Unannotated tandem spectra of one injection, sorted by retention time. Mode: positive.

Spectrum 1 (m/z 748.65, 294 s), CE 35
(199.4504,100)

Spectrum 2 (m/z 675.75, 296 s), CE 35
(297.3972,67)
(475.0305,43)
(519.1714,100)

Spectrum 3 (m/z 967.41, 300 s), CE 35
(299.0446,82)
(727.6634,100)
(953.9396,34)

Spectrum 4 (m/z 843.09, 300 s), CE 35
(443.1741,100)

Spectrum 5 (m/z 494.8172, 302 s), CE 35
(453.7986,100)
(471.4362,8)

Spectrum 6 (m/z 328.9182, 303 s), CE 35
(99.0130,3)
(174.9241,4)
(187.1241,4)
(251.0605,4)
(252.9935,20)
(261.1757,3)
(269.0892,3)
(281.2794,3)
(282.9538,6)
(283.9526,3)
(284.8057,4)
(285.9916,4)
(287.9042,100)
(294.0473,4)
(300.1265,4)
(301.0650,3)
(301.8450,2)
(305.7813,32)
(308.2837,43)
(309.2809,12)
(310.2343,10)
(311.3822,19)
(316.8938,26)
(320.0958,12)
(322.2692,2)

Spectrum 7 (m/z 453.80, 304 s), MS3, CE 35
(319.8592,9)
(363.9108,100)
(382.0185,5)
(397.6251,8)
(407.9238,3)
(408.8871,16)
(426.8589,5)
(438.8545,2)

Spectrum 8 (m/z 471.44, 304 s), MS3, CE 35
(418.8475,20)
(449.7366,100)

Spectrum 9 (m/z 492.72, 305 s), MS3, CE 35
(220.8421,22)
(392.1123,22)
(440.5963,100)
(452.2385,60)

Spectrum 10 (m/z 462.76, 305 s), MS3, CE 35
(266.6037,100)

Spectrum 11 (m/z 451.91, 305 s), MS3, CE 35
(334.0258,100)
(361.9658,21)
(407.0421,99)
(410.6418,43)
(423.9359,23)

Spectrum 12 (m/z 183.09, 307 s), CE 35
(111.0154,2)
(128.9086,8)
(146.9413,43)
(165.0135,100)

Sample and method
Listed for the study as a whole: food metagenome, blank sample
Mass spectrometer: LTQ-FT (Thermo Fisher Scientific)
This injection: food: Pork sausage Vienna; organism: food metagenome
Title: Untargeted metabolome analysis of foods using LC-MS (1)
